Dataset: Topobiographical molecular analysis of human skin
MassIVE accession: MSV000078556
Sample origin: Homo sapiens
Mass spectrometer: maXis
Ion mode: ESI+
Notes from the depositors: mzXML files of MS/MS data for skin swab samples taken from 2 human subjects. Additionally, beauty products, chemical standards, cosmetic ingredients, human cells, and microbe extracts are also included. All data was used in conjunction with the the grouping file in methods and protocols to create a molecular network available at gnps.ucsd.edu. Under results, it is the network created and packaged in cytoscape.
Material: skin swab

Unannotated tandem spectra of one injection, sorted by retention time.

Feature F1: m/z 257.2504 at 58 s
95.083 15
97.066 20
101.058 9
103.075 26
115.077 10
117.089 9
121.102 10
131.107 9
134.978 9
153.130 10
157.121 10
159.139 14
167.141 12
174.161 10
179.112 9
189.054 10
205.185 16
215.197 15
219.207 19
223.070 10
227.085 9
257.247 100

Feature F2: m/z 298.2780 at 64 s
95.089 5
97.097 4
103.076 7
107.045 5
117.069 6
121.102 5
123.126 5
132.110 5
135.114 5
159.140 7
177.909 5
201.185 7
219.211 4
239.237 8
245.227 5
257.247 100
258.252 28
261.221 5
275.258 34
276.262 10
289.279 7
296.171 4

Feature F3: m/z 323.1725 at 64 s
95.085 8
97.100 6
111.116 8
127.150 10
130.066 10
133.088 8
139.121 8
171.013 8
187.170 9
201.189 9
217.937 8
223.210 8
265.255 11
267.263 13
283.261 6
285.280 100
303.284 23
317.304 6

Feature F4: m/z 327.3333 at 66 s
103.075 6
110.067 5
112.120 6
117.090 9
134.092 5
137.133 12
139.113 8
151.149 6
171.133 6
174.155 6
191.181 6
249.252 7
257.252 7
267.267 15
268.273 14
285.128 7
285.277 100
286.279 17
287.295 9
303.291 22
304.297 11
317.311 8

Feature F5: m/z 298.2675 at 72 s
101.061 6
109.100 7
125.097 7
125.133 9
135.112 6
149.129 7
161.114 6
174.160 7
201.191 6
215.204 6
219.201 6
239.235 39
241.245 6
248.905 6
251.235 8
257.248 100
258.250 19
271.268 8
275.259 42
276.260 8
289.272 10
296.290 7

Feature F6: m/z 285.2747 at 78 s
103.075 16
111.080 16
115.109 9
117.093 33
121.102 7
124.129 7
125.097 8
135.116 15
136.119 8
139.114 12
145.121 20
149.132 8
151.100 7
155.140 7
173.153 12
182.161 7
211.070 7
223.207 8
247.243 14
265.257 9
266.258 8
285.277 100

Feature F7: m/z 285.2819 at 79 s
95.084 9
101.061 14
103.076 21
111.083 8
115.079 8
117.089 16
125.097 8
131.089 8
149.131 13
157.116 8
163.112 9
163.150 12
167.144 9
174.153 8
181.160 15
187.161 8
205.173 14
243.230 13
247.238 11
265.252 14
283.294 10
285.278 100

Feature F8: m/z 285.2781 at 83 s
97.069 12
101.059 10
103.076 11
111.120 10
117.092 19
123.116 12
125.098 16
131.105 15
135.118 13
139.111 15
153.127 15
170.011 10
173.152 18
187.168 11
201.185 13
215.196 25
229.223 13
247.242 17
248.245 17
262.966 11
267.157 11
285.278 100

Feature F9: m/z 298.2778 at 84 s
86.106 5
95.088 5
103.076 9
109.100 10
110.109 5
117.090 5
123.119 7
144.055 5
165.157 5
167.143 7
177.093 8
195.099 5
219.208 5
239.236 17
240.191 5
240.242 8
257.247 100
258.251 23
259.073 6
264.212 6
275.258 27
276.260 8

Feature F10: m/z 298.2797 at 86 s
101.061 5
103.074 10
109.099 5
111.117 6
115.075 6
123.116 7
127.149 5
131.106 10
134.099 5
153.128 5
173.131 6
221.224 8
239.239 11
257.247 100
258.251 24
259.257 5
275.258 21
276.266 13
280.025 6
289.281 9
290.276 9
296.307 5

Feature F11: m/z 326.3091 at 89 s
95.086 5
97.068 4
109.104 6
123.117 4
125.131 4
139.144 4
179.184 5
194.001 4
208.137 4
215.202 5
233.126 5
267.268 61
268.271 15
283.261 5
285.222 4
285.278 100
286.282 10
288.279 5
303.288 15
304.301 7
317.306 10
318.321 4

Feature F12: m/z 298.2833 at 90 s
89.062 5
101.061 4
117.095 8
125.100 10
151.141 5
155.141 5
167.146 5
173.153 7
181.161 5
185.964 5
187.164 5
188.175 5
201.180 4
237.219 5
239.239 10
250.174 5
252.093 5
257.247 100
258.250 21
271.274 5
275.259 15
289.275 11

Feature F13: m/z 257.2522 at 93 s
95.085 31
97.107 20
101.061 36
103.077 100
104.076 39
107.083 36
115.077 20
117.090 47
121.101 38
125.094 38
145.124 33
149.131 31
153.127 30
173.156 34
177.155 39
187.170 23
191.157 30
199.150 22
201.181 36
206.184 30
219.214 24
233.217 32

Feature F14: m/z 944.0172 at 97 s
284.259 100
481.060 54
649.797 51
660.008 46
921.997 46

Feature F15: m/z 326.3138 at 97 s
109.100 11
111.118 9
117.089 6
123.115 8
125.070 6
127.149 6
133.088 5
135.010 5
144.961 5
145.117 5
153.125 5
173.149 6
201.181 8
213.199 5
229.220 6
267.269 25
268.273 7
285.277 100
286.283 29
299.299 5
303.286 26
305.304 7

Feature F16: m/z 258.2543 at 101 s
93.071 35
103.076 59
122.108 32
125.097 63
131.106 52
135.075 35
139.111 56
149.133 48
153.125 76
159.140 37
163.151 37
167.139 35
173.153 41
183.177 35
187.170 48
190.135 34
199.166 37
219.211 38
227.133 37
255.911 35
256.267 51
258.251 100

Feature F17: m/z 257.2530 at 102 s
89.061 53
97.099 59
103.076 100
107.089 51
109.101 36
117.089 42
121.100 42
123.118 46
125.097 43
135.117 82
137.132 41
143.109 43
146.134 30
149.131 42
153.130 33
159.137 37
171.138 32
173.154 54
181.153 42
187.170 53
219.213 48
237.223 35

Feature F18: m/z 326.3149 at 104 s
95.088 4
97.104 5
109.102 5
111.117 8
123.116 5
125.097 5
137.133 6
151.146 5
155.177 5
173.153 6
192.172 5
199.180 4
215.207 5
249.254 4
267.266 17
268.275 5
285.278 100
286.280 19
303.283 19
304.291 9
317.295 8
318.304 6

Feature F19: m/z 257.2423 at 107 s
99.078 56
103.076 78
104.078 32
111.121 29
115.072 56
117.047 30
117.091 100
121.103 33
123.115 41
125.133 36
131.106 62
147.131 32
153.127 38
165.126 29
177.152 33
191.184 32
195.171 33
201.180 64
229.214 34
231.928 32
237.224 32
239.120 34

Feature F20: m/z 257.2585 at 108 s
97.106 44
101.059 32
101.099 32
103.074 100
109.100 67
115.117 37
123.119 37
125.094 33
126.144 32
129.091 41
129.131 35
132.900 32
135.117 40
137.137 35
141.069 37
155.070 38
159.141 65
167.138 35
177.096 40
197.182 37
199.166 40
201.187 84

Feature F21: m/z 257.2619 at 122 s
95.086 32
103.075 37
110.067 39
111.115 34
123.084 31
127.039 34
131.106 100
142.981 37
145.121 34
183.097 37
184.163 31
215.196 29
219.210 29
238.122 31
239.152 63
239.233 50
240.203 31
252.096 39
254.945 31
255.062 39
255.122 32
255.244 34

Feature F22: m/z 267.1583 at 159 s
107.088 5
111.039 6
116.064 6
117.073 5
127.073 5
128.061 5
129.070 5
132.985 6
133.065 5
143.095 6
157.022 5
158.073 7
166.084 5
171.077 5
187.076 7
191.065 6
195.134 6
219.103 6
249.111 41
250.111 9
265.139 18
267.156 100

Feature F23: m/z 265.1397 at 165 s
107.084 22
109.099 43
115.053 19
120.076 30
128.115 20
135.049 21
159.067 23
174.137 22
177.125 19
181.992 21
189.115 30
203.120 22
209.117 19
213.117 22
217.089 25
217.159 25
240.046 22
241.070 22
249.105 22
249.147 29
263.140 28
265.140 100

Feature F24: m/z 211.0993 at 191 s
105.034 44
105.071 4
106.037 7
109.066 4
121.060 4
123.044 4
130.071 4
140.982 4
145.026 4
145.112 4
149.060 100
149.137 4
150.062 13
162.082 4
163.110 4
165.131 4
191.118 4
191.137 4
193.116 4
194.120 4
208.088 4
209.117 4

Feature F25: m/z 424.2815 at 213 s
93.050 6
107.084 6
110.073 17
119.085 6
127.079 6
149.069 6
173.063 7
181.028 6
194.043 8
213.109 6
238.014 6
275.135 7
289.840 7
315.139 6
329.213 7
338.140 7
339.120 7
371.691 6
406.272 6
421.258 6
422.175 6
424.281 100

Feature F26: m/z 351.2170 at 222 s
139.069 4
151.075 4
180.111 4
184.077 4
189.111 4
191.143 4
203.051 4
203.148 4
209.119 4
224.131 4
233.116 4
251.121 4
267.157 4
277.134 7
279.034 4
292.031 4
298.196 5
307.144 4
331.220 4
333.095 4
349.195 12
351.213 100

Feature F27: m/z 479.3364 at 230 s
133.063 3
249.113 3
249.146 13
251.162 100
252.164 17
265.146 3
277.187 4
296.156 3
377.118 4
477.277 3

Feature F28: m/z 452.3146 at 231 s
95.062 8
110.071 13
112.091 6
139.113 6
145.105 7
155.102 6
162.095 7
195.119 6
212.126 7
221.124 6
234.189 6
251.153 8
252.172 6
295.160 6
297.211 6
304.103 7
321.952 7
335.160 6
335.192 7
393.225 6
393.375 7
452.311 100

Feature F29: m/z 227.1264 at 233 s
105.935 11
107.082 8
109.068 7
109.100 9
114.972 8
127.079 13
127.111 7
132.046 7
135.100 7
137.097 7
145.928 13
147.115 14
149.013 7
149.096 9
151.039 7
155.119 10
165.131 14
186.951 10
195.107 9
209.111 7
210.164 8
227.127 100

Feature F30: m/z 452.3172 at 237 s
95.061 24
95.086 26
110.070 100
111.057 30
137.060 24
143.071 24
156.073 43
160.988 27
165.142 24
179.110 23
183.107 29
198.046 23
205.122 23
246.130 23
261.106 43
309.173 23
331.667 23
333.189 26
335.185 36
391.066 31
402.141 26
450.252 27

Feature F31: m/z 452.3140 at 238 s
94.049 3
110.070 15
153.051 3
208.148 3
217.083 3
224.140 3
241.066 3
242.080 3
245.133 4
247.230 3
253.103 3
261.108 7
355.098 3
355.125 3
393.217 6
406.292 4
409.077 6
415.236 5
431.260 4
433.211 4
450.242 5
452.312 100

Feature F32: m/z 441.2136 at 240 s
98.071 9
110.071 18
143.083 8
145.085 8
175.138 7
194.093 8
197.129 8
221.132 8
229.040 7
229.148 7
239.046 7
266.157 7
275.129 7
282.084 9
290.148 8
301.207 7
309.171 7
353.150 8
365.172 8
425.303 9
438.300 16
441.209 100

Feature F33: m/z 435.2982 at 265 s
95.090 7
101.059 7
109.104 8
127.144 7
145.050 7
163.061 14
171.137 29
173.060 8
173.097 7
183.142 7
199.169 7
205.079 7
219.209 30
237.224 62
245.136 12
255.233 100
256.234 34
273.232 8
337.186 8
353.665 8
433.203 10
433.237 9

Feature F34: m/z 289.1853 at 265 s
91.051 9
95.087 6
105.069 10
111.078 11
111.127 7
123.117 9
133.099 10
147.117 12
155.107 6
189.163 31
207.171 10
213.126 6
226.217 8
229.208 7
253.159 14
269.270 8
270.239 10
270.269 9
271.170 100
272.178 8
273.169 8
287.265 11

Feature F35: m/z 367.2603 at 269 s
105.071 10
112.081 12
120.080 12
123.068 13
165.093 10
170.083 11
175.046 11
181.124 12
189.093 12
194.115 10
198.107 11
210.106 11
245.192 10
275.102 10
312.209 12
348.251 91
349.258 16
353.142 10
365.137 17
365.198 19
365.263 10
367.259 100

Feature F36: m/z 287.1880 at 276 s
103.073 11
106.086 10
110.997 10
129.091 10
133.108 10
135.123 9
149.997 14
155.117 13
163.109 10
184.171 9
187.167 10
207.097 10
208.203 11
240.235 55
241.231 15
245.084 10
254.250 15
255.148 11
271.134 9
271.192 18
272.257 28
285.290 100

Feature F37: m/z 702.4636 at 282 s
116.077 8
119.069 9
124.082 9
227.118 9
250.249 13
250.270 17
260.234 10
262.251 9
280.263 24
281.261 12
288.287 13
298.270 18
299.286 10
306.161 9
316.284 100
317.284 22
334.293 14
336.317 8
409.163 11
457.234 9
520.284 8
671.018 9

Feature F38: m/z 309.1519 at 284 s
91.054 9
123.042 27
124.049 12
147.045 10
147.078 14
149.139 11
161.059 10
163.073 9
191.111 9
194.084 9
211.164 13
215.072 9
216.113 11
219.223 9
223.076 15
255.100 12
267.100 12
277.120 26
289.191 12
294.134 9
307.185 27
309.148 100

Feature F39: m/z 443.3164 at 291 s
99.080 7
120.084 7
153.091 8
167.104 7
181.110 7
190.920 9
195.177 7
211.134 7
214.117 8
221.135 8
227.178 8
233.010 8
233.151 100
234.155 25
274.193 7
320.298 27
321.292 15
338.296 14
340.689 8
387.685 7
406.330 7
423.351 12

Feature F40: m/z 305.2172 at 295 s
125.099 5
127.117 4
129.068 5
131.054 4
153.130 5
163.073 6
203.080 5
213.158 5
230.166 5
235.209 5
253.218 9
261.191 6
267.215 6
269.194 11
270.184 5
285.282 6
287.203 100
287.241 5
287.280 8
288.206 31
289.197 15
303.191 28

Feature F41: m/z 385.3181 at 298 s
105.069 16
107.090 9
112.087 9
113.068 9
118.067 9
123.077 13
135.116 10
149.051 9
152.018 9
153.056 9
173.128 11
175.127 10
189.122 9
214.181 10
220.108 10
244.017 9
284.034 11
306.207 10
322.261 15
365.228 14
383.362 73
385.316 100

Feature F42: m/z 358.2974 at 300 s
115.086 37
116.071 5
125.097 6
128.153 5
146.066 5
163.074 18
169.200 6
217.165 6
226.216 20
249.183 6
251.206 5
283.200 6
287.268 7
289.133 6
289.207 5
293.211 6
297.208 6
297.250 12
298.189 5
299.224 14
300.156 5
358.294 100

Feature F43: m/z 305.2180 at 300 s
93.069 8
103.075 7
109.104 8
113.062 8
121.100 8
122.104 7
156.075 10
159.122 8
166.937 8
176.149 7
205.194 8
223.159 7
237.095 8
243.123 7
259.210 17
271.195 9
281.120 8
287.203 100
288.206 32
289.160 7
290.219 10
303.196 22

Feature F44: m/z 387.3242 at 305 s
109.101 6
124.082 6
175.151 7
195.107 7
200.062 5
202.033 6
207.183 7
210.063 8
223.168 6
227.127 6
230.211 7
232.182 5
246.137 7
254.247 100
255.253 27
256.251 9
284.259 10
298.123 7
331.130 12
385.297 10
385.346 6
387.321 6

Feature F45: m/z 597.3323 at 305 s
123.042 37
147.123 39
148.056 34
191.104 33
209.139 31
235.152 31
277.147 31
286.018 31
288.019 37
335.185 34
346.256 34
357.194 37
361.228 34
362.196 36
378.216 37
381.262 33
399.276 75
499.255 33
541.433 33
563.381 42
594.331 42
595.344 100

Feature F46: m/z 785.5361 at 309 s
268.264 100
269.266 16
371.328 83
372.330 26
373.329 5

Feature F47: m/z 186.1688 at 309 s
128.104 17
129.095 7
133.099 7
142.122 21
143.998 8
145.934 9
149.061 8
163.935 7
167.115 11
170.153 9
181.033 8
186.167 100

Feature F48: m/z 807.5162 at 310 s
99.048 8
126.051 11
137.090 8
146.100 7
230.090 7
257.963 9
268.262 25
277.084 7
290.249 15
327.203 8
335.304 12
345.188 7
389.276 7
390.301 7
391.794 7
393.233 14
393.310 100
394.314 47
395.308 9
415.217 12
437.198 41
785.779 9

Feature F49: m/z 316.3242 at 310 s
106.049 100
109.102 44
139.104 39
155.105 35
160.119 39
164.124 39
165.129 39
195.177 42
202.997 37
211.107 37
212.163 37
218.215 37
224.131 37
225.037 37
229.083 39
236.094 40
249.963 35
276.194 40
283.284 35
287.132 44
301.214 49
314.331 54

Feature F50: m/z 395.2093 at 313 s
105.033 31
121.065 4
123.039 8
129.057 4
144.081 4
151.114 4
155.112 4
164.014 5
172.015 4
173.136 4
177.092 100
178.096 15
195.107 8
201.110 18
207.149 4
249.077 4
273.170 13
275.171 4
372.238 4
376.150 5
377.202 10
393.303 4

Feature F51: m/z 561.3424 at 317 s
143.112 9
166.006 9
181.094 10
181.124 9
205.119 10
207.103 16
233.107 9
317.221 9
323.173 10
345.203 10
346.212 15
403.249 11
445.265 13
446.258 17
451.306 11
477.286 10
498.554 11
508.021 11
519.536 10
558.338 10
559.330 21
561.340 100

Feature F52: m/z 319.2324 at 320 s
95.094 5
97.064 5
105.035 7
106.048 5
125.092 5
126.048 6
149.058 8
151.151 5
157.122 5
191.140 5
196.056 5
248.206 6
257.105 6
273.227 8
283.212 5
301.219 100
302.222 24
303.223 7
304.231 5
316.319 10
317.175 7
317.323 26

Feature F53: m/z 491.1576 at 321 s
105.034 11
149.060 14
150.065 7
249.043 3
267.051 4
334.096 100
335.098 14
336.093 5
345.065 3
371.079 3
389.087 4
475.103 14
476.106 7
489.318 5

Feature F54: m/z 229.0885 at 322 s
105.035 29
106.037 7
108.020 8
114.968 8
117.095 8
121.100 7
128.957 7
133.101 10
145.927 10
151.038 45
152.046 13
164.988 7
168.000 8
179.001 7
180.990 9
181.957 7
186.954 14
189.128 7
209.152 8
211.984 8
212.192 7
229.085 100

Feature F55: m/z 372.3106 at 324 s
105.068 6
114.102 5
129.055 5
137.088 6
149.058 12
165.121 5
171.100 5
175.151 5
233.156 5
246.049 5
268.263 26
269.273 9
281.096 5
282.184 5
303.161 6
303.208 5
313.236 22
324.307 5
336.274 5
355.203 5
370.260 8
372.310 100

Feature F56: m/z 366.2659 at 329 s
92.931 7
94.068 7
96.999 7
102.051 7
109.106 7
111.121 8
117.077 6
136.906 8
193.052 7
202.859 8
210.017 6
249.197 7
280.167 6
293.206 10
307.196 6
320.274 8
323.928 6
328.236 8
348.256 26
349.258 8
364.221 6
366.265 100

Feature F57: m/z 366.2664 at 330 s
112.075 4
117.067 3
127.113 3
130.050 3
136.120 4
137.095 4
144.098 3
159.078 4
161.129 3
163.068 3
171.122 3
225.171 4
239.996 3
243.220 3
247.205 4
255.093 3
309.175 4
315.192 4
322.240 4
348.253 34
349.259 7
366.265 100

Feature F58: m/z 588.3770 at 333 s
95.084 12
97.072 8
107.084 11
125.094 15
133.088 7
137.064 7
143.108 17
147.051 11
149.097 8
167.108 9
191.071 9
215.130 13
243.158 30
244.161 10
260.171 8
289.145 12
317.219 8
381.234 13
399.233 9
553.333 12
569.317 15
588.374 100

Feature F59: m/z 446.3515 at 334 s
109.101 8
113.968 7
123.042 6
133.102 5
141.019 6
158.105 6
187.137 5
204.147 6
207.051 6
209.113 6
225.139 5
236.147 14
281.142 6
304.702 6
327.234 6
366.085 5
379.105 6
382.168 8
428.339 6
429.343 9
430.262 6
446.346 100

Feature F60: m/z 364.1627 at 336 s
107.086 31
133.063 16
161.097 20
181.119 15
183.074 15
196.178 14
207.063 15
209.116 15
209.154 14
223.171 15
243.139 18
247.161 15
247.195 16
259.085 19
287.229 14
296.143 20
303.129 15
305.098 18
320.289 17
324.247 14
326.237 15
364.162 100

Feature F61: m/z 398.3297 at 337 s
93.073 6
95.053 5
109.064 5
145.097 6
182.105 5
183.061 6
191.107 5
195.121 5
209.128 5
211.134 6
220.214 5
237.089 5
251.204 6
261.096 7
293.191 6
327.250 7
339.253 11
361.198 6
366.153 6
366.294 6
379.299 6
398.328 100

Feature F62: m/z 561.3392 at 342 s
107.086 7
135.047 6
137.062 7
210.055 6
217.124 6
233.080 7
247.167 7
249.144 8
287.168 8
293.209 7
303.191 8
319.181 8
336.237 7
343.220 6
344.188 7
345.208 24
443.274 9
445.263 9
446.254 7
503.313 8
558.432 8
561.336 100

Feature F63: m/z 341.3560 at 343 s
115.086 8
116.094 2
119.019 3
135.112 2
143.109 3
155.129 2
161.134 3
179.173 3
203.054 2
231.141 2
268.243 3
296.293 36
297.295 11
313.923 3
315.298 2
317.177 3
319.200 3
324.322 2
325.299 4
339.197 3
339.274 3
341.352 100
